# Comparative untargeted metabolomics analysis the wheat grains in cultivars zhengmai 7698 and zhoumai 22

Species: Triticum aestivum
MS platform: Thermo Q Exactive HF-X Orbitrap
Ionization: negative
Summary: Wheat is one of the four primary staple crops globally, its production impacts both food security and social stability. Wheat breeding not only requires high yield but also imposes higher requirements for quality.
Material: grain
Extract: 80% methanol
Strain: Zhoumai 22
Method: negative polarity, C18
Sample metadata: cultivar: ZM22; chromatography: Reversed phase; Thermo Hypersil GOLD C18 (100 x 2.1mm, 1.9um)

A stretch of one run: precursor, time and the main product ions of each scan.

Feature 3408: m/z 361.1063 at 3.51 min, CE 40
large, over 15% | 215.0455; 215.0871; 215.1376; 292.8788; 300.9997; 333.1169

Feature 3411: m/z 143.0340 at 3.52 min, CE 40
large, over 15% | 62.3683

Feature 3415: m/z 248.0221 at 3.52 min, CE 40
large, over 15% | 103.0592; 144.8654; 186.0225; 219.9283; 248.0241

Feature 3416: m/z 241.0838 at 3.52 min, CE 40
large, over 15% | 78.9586; 146.9620; 163.1003; 174.9573

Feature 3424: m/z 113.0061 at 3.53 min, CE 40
large, over 15% | 50.4708; 58.8358; 60.4773; 60.7635; 68.9950; 77.2315; 96.4539; 110.6263

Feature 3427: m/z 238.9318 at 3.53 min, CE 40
large, over 15% | 56.8957; 102.9566; 154.9959; 159.1944; 181.1386; 210.8967

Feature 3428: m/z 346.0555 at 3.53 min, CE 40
large, over 15% | 78.9585; 220.1294; 241.2271; 300.9799

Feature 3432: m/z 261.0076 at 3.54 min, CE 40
large, over 15% | 105.8657; 135.0463; 141.1481; 181.0513; 214.9281; 216.9303; 237.2020; 261.0103

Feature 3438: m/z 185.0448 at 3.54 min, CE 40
large, over 15% | 92.9948; 116.9286; 117.0186; 121.0109; 140.8996; 140.9449; 140.9599; 141.0920; 151.1616; 156.8938; 156.9560; 164.9972

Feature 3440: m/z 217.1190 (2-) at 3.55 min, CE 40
small, up to 15% | 62.0821; 117.3122; 132.6549; 148.9494; 217.1184; 286.6147; 422.0355; 427.6817
large, over 15% | 62.4132; 96.9597; 116.0711; 137.0243; 173.0921; 214.6678; 214.6942; 300.9924

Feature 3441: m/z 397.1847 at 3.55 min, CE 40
large, over 15% | 67.8959; 77.0489; 87.9830; 98.9440; 106.0060; 130.0879; 300.9939

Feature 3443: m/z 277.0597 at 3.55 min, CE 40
large, over 15% | 54.2942; 58.2929; 62.4649; 62.4681; 77.3439; 110.3102; 158.9981; 187.0264; 196.1570

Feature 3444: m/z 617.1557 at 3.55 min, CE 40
large, over 15% | 58.0675; 75.0194; 88.9156; 139.8938; 267.0268; 300.9968

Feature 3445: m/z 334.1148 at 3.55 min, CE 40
small, up to 15% | 77.0095; 150.0423; 175.1980; 192.9299; 266.0928; 301.0152
large, over 15% | 216.0002; 300.9795

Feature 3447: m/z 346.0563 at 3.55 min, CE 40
large, over 15% | 72.9294; 78.9585; 96.9692; 105.9429; 300.9879; 346.0594

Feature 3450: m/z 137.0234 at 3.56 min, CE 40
large, over 15% | 57.8333; 61.2635; 62.1604; 62.3681; 63.3435; 67.8178; 68.5997; 101.2641; 101.3862

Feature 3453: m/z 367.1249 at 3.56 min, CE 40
small, up to 15% | 160.8113; 193.1254; 322.6800
large, over 15% | 215.9712; 215.9976; 300.9778; 301.0141; 367.1275

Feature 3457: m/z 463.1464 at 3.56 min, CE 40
small, up to 15% | 51.1763; 143.3362; 206.3901; 313.1321; 374.2076; 375.6380
large, over 15% | 62.3873; 216.5262; 300.9822

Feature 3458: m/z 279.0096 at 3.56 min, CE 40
large, over 15% | 57.2160; 60.6706; 71.0126; 88.2466; 98.1767; 143.0361; 150.4341; 174.6322; 216.5148; 216.5305; 221.5985; 221.6237

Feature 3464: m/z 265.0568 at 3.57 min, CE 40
large, over 15% | 59.0130; 71.0130; 85.0291; 89.0237; 152.8946; 216.8262; 216.8462

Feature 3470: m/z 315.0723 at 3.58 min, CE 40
large, over 15% | 60.0590; 107.8813; 108.0212; 128.1090; 152.0116; 153.0204; 159.1059; 300.9680; 301.0016; 315.0766

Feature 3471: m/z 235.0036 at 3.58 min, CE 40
small, up to 15% | 72.9049; 93.9034; 107.0142; 159.0891; 171.8386
large, over 15% | 215.0987

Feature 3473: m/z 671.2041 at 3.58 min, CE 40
large, over 15% | 216.1156; 227.0448; 300.9903; 328.0182; 555.7795

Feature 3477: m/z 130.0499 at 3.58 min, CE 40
large, over 15% | 59.3957; 62.3733; 74.2176; 76.7020; 79.6429; 82.5341; 87.0927; 87.4816; 88.1178; 103.1163

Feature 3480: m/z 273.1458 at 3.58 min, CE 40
small, up to 15% | 130.0683; 143.0346; 227.0679; 257.8733
large, over 15% | 214.9631; 214.9884

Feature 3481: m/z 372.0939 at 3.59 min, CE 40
large, over 15% | 95.8721; 122.0249; 208.8744; 218.9138; 249.0635; 300.9962

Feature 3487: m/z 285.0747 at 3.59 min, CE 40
large, over 15% | 142.9456; 221.0053; 257.0349; 260.0612

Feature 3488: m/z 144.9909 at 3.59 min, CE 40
large, over 15% | 82.0442; 124.2648

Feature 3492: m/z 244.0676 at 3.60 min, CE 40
small, up to 15% | 172.0319; 187.0089
large, over 15% | 193.0841; 216.0725; 217.8580; 229.7447; 244.0672

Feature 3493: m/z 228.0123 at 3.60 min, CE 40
large, over 15% | 61.9877; 131.9852; 136.0688; 143.9105; 159.9799; 176.0284; 217.8225; 217.8782

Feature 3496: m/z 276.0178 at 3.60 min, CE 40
small, up to 15% | 59.0691; 103.9197; 130.0871; 158.1405; 181.8985; 204.0346; 217.0174; 229.9916; 232.0299; 276.0197
large, over 15% | 102.9477; 186.0216; 217.0427; 230.0149; 248.0229

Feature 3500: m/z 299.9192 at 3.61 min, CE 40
small, up to 15% | 102.8537; 122.1406; 179.9684
large, over 15% | 187.9432; 217.2640; 231.9322

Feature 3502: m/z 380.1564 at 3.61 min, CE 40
large, over 15% | 53.9732; 68.9950; 112.9858; 214.8244; 214.8696; 214.9252; 215.0918; 380.1601

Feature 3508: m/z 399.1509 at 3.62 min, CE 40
large, over 15% | 59.0131; 85.0289; 101.0242; 119.1177; 161.0464; 237.1000; 300.9868

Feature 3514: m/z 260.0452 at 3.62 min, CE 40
large, over 15% | 130.0867; 215.1884; 230.0374; 232.0519; 260.0449

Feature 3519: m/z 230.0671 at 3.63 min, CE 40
large, over 15% | 96.9601; 99.9258; 102.9488; 181.8993; 185.9264; 186.0243; 220.1270

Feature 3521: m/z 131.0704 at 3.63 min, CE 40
large, over 15% | 66.9583; 73.9324; 80.9985; 120.0559

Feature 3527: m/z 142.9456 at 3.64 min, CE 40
large, over 15% | 59.3029; 62.4696; 66.6335; 130.2791

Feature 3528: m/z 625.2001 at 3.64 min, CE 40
small, up to 15% | 64.9899; 92.9740; 116.0643; 196.0465; 274.7590; 282.9141; 294.0251
large, over 15% | 215.9774; 300.9951

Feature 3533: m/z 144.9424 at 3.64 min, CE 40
large, over 15% | 54.0393; 72.0612; 77.9009; 95.1224

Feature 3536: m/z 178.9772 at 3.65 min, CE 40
small, up to 15% | 59.0127; 71.0127; 89.0232; 92.9945; 150.9530
large, over 15% | 90.9969; 134.9869; 178.9792

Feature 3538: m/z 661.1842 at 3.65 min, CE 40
small, up to 15% | 119.8354; 122.9820; 209.2598; 437.9872
large, over 15% | 215.2722; 300.9796

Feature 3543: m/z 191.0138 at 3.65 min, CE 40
small, up to 15% | 58.9577; 85.0283; 87.9242; 129.0183; 146.8977; 162.8930
large, over 15% | 87.0076; 102.9476; 111.0077; 146.9377

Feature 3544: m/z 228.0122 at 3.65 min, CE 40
large, over 15% | 60.8994; 61.9846; 61.9878; 99.9252; 159.9802; 200.2489; 217.0495; 217.0759

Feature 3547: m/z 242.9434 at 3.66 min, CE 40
small, up to 15% | 217.7473
large, over 15% | 118.9654; 146.9601; 174.9553

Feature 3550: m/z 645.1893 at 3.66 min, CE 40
small, up to 15% | 126.1319; 217.1060; 253.0718; 301.0071; 423.7791; 584.8817
large, over 15% | 215.9303; 300.9760

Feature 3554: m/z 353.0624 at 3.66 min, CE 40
large, over 15% | 59.0130; 89.9555; 108.1474; 295.1061; 300.9972

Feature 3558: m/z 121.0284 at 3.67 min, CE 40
small, up to 15% | 51.2539; 85.8060
large, over 15% | 121.0285

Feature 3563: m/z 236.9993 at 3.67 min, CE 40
small, up to 15% | 103.9197; 156.9404; 164.9431; 165.0153; 180.8768; 237.0026
large, over 15% | 132.9910; 152.9964; 215.1847; 215.2109

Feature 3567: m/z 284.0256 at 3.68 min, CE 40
large, over 15% | 67.0917; 98.9562; 114.9519; 126.0307; 142.9469; 173.9952; 179.9041; 256.0311

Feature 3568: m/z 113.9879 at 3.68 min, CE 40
large, over 15% | 54.5017; 55.4802; 62.3648; 64.9043; 82.2608; 88.0884; 102.3706; 108.1455

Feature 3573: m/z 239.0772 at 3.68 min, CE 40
large, over 15% | 69.9741; 102.9566; 112.9856; 210.8973; 220.2325

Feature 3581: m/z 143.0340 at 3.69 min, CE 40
large, over 15% | 56.1745; 62.3688; 62.6782; 81.3818

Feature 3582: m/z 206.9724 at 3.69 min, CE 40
small, up to 15% | 75.0020
large, over 15% | 118.9920; 161.0453; 162.9821; 206.9720

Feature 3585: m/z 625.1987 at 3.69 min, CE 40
large, over 15% | 62.0448; 101.1247; 230.1975; 264.2759; 290.0112; 300.9913

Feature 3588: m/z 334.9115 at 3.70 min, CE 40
small, up to 15% | 135.0312; 137.1593; 267.0759
large, over 15% | 215.1294; 300.9887

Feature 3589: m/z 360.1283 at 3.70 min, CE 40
large, over 15% | 67.9302; 130.0874; 160.1039; 215.1162; 215.1683; 300.9872; 337.9845

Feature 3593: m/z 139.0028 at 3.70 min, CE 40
large, over 15% | 50.0457; 62.4042; 62.4073; 86.0059

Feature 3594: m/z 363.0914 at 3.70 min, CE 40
small, up to 15% | 56.9827; 100.0753; 100.0996; 103.8999; 134.9611; 136.9890; 149.1960; 154.9728; 167.1772; 202.9293; 318.9447
large, over 15% | 59.0129; 214.2041; 214.2305; 295.1035; 300.9959

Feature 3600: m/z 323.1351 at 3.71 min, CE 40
large, over 15% | 59.0130; 77.0176; 78.9584; 96.9695; 167.1799; 300.9911

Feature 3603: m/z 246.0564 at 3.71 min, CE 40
large, over 15% | 51.3698; 58.7318; 62.3400; 64.7685; 72.7470; 92.7985; 158.0774; 202.0697; 217.3239; 221.5998; 221.6228

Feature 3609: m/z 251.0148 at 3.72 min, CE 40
small, up to 15% | 89.0237; 135.0508; 137.0112; 167.1218; 184.9276; 190.8304; 247.7872
large, over 15% | 137.0228; 183.0270; 251.0174

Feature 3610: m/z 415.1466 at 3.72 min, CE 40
small, up to 15% | 62.3978; 70.5013; 96.1529; 114.0074; 211.5304; 222.5261
large, over 15% | 215.4885; 300.9864
